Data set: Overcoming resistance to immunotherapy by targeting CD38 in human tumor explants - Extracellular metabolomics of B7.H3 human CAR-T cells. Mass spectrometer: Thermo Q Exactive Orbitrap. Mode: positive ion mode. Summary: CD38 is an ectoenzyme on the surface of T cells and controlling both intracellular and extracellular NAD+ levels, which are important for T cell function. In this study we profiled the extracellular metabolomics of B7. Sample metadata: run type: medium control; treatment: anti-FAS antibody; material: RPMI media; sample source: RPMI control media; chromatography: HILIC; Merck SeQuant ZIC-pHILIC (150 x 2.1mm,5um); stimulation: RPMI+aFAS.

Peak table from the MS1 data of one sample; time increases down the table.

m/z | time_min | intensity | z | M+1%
144.982 | 6.95 | 1.3e6 | - | -
195.106 | 6.95 | 1.0e6 | 1 | 16
267.145 | 6.95 | 5.8e5 | - | -
84.081 | 6.95 | 3.4e5 | - | -
245.077 | 6.97 | 3.0e6 | - | -
158.118 | 6.97 | 2.3e6 | 1 | 10
233.113 | 6.97 | 1.4e6 | 1 | 11
162.113 | 6.97 | 9.8e5 | - | -
116.107 | 6.97 | 8.3e5 | - | -
199.058 | 6.97 | 4.6e5 | - | -
186.040 | 6.97 | 4.4e5 | - | -
173.056 | 6.99 | 2.4e6 | 1 | 7
195.038 | 6.99 | 2.0e6 | - | -
144.102 | 6.99 | 1.0e6 | - | -
156.077 | 6.99 | 8.6e5 | - | -
333.090 | 6.99 | 5.7e5 | - | -
241.118 | 6.99 | 5.3e5 | - | -
211.012 | 6.99 | 3.2e5 | - | -
275.124 | 7.01 | 1.4e6 | 1 | 11
143.082 | 7.01 | 1.2e6 | - | -
687.216 | 7.01 | 5.1e5 | 1 | 47
225.135 | 7.01 | 4.2e5 | - | -
168.077 | 7.03 | 1.2e6 | - | -
182.093 | 7.03 | 3.5e5 | - | -
186.088 | 7.05 | 1.3e6 | 1 | 10
290.135 | 7.05 | 9.3e5 | - | -
107.967 | 7.05 | 8.8e5 | - | -
170.082 | 7.05 | 4.1e5 | - | -
257.125 | 7.05 | 3.9e5 | - | -
181.029 | 7.05 | 3.5e5 | - | -
413.142 | 7.05 | 3.4e5 | - | -
165.051 | 7.07 | 2.0e6 | 1 | 13
155.082 | 7.07 | 1.3e6 | 1 | 12
227.103 | 7.07 | 1.1e6 | - | -
214.083 | 7.07 | 5.4e5 | - | -
263.124 | 7.07 | 4.2e5 | - | -
196.004 | 7.07 | 3.9e5 | - | -
367.150 | 7.09 | 2.1e6 | 1 | 16
356.218 | 7.09 | 8.8e5 | 1 | 19
219.098 | 7.09 | 7.2e5 | - | -
328.160 | 7.09 | 5.6e5 | - | -
258.991 | 7.09 | 4.7e5 | - | -
344.182 | 7.09 | 4.0e5 | - | -
201.040 | 7.10 | 4.9e5 | - | -
234.134 | 7.10 | 3.7e5 | - | -
181.053 | 7.12 | 4.8e5 | - | -
420.123 | 7.12 | 4.1e5 | - | -
244.118 | 7.14 | 1.1e6 | - | -
325.038 | 7.14 | 1.0e6 | - | -
170.084 | 7.14 | 9.8e5 | - | -
398.141 | 7.14 | 8.0e5 | - | -
384.113 | 7.14 | 5.7e5 | - | -
215.041 | 7.14 | 5.1e5 | - | -
299.119 | 7.14 | 3.2e5 | - | -
174.014 | 7.16 | 2.8e6 | - | -
302.121 | 7.16 | 2.2e6 | 1 | 13
242.114 | 7.16 | 1.1e6 | - | -
216.123 | 7.16 | 8.3e5 | - | -
410.105 | 7.16 | 6.7e5 | - | -
142.134 | 7.16 | 5.3e5 | - | -
152.032 | 7.16 | 5.2e5 | - | -
253.067 | 7.16 | 5.0e5 | - | -
286.033 | 7.16 | 4.4e5 | - | -
136.043 | 7.16 | 3.6e5 | - | -
209.092 | 7.16 | 3.3e5 | - | -
331.064 | 7.16 | 3.2e5 | - | -
141.066 | 7.18 | 2.5e6 | - | -
192.075 | 7.18 | 2.2e6 | - | -
171.077 | 7.18 | 1.7e6 | - | -
119.016 | 7.18 | 1.7e6 | - | -
123.055 | 7.18 | 1.3e6 | - | -
198.088 | 7.18 | 9.5e5 | - | -
303.056 | 7.18 | 8.8e5 | - | -
175.108 | 7.18 | 8.7e5 | - | -
123.097 | 7.18 | 7.3e5 | - | -
289.089 | 7.18 | 6.7e5 | - | -
284.113 | 7.18 | 6.2e5 | - | -
198.076 | 7.18 | 5.6e5 | - | -
184.108 | 7.18 | 5.3e5 | - | -
118.072 | 7.18 | 4.6e5 | - | -
272.136 | 7.18 | 4.6e5 | - | -
307.115 | 7.18 | 4.2e5 | - | -
145.097 | 7.18 | 3.9e5 | - | -
284.134 | 7.18 | 3.8e5 | - | -
278.075 | 7.18 | 3.7e5 | - | -
369.112 | 7.18 | 3.7e5 | - | -
341.083 | 7.18 | 3.3e5 | - | -
355.055 | 7.18 | 3.1e5 | - | -
156.102 | 7.20 | 3.4e6 | 1 | 14
257.077 | 7.20 | 3.4e6 | 1 | 14
171.090 | 7.20 | 3.1e6 | - | -
201.087 | 7.20 | 2.4e6 | - | -
84.045 | 7.20 | 1.6e6 | - | -
358.125 | 7.20 | 1.3e6 | - | -
295.129 | 7.20 | 1.2e6 | - | -
283.117 | 7.20 | 1.0e6 | - | -
395.097 | 7.20 | 1.0e6 | - | -
126.103 | 7.20 | 1.0e6 | - | -
250.092 | 7.20 | 7.8e5 | - | -
184.072 | 7.20 | 7.1e5 | - | -
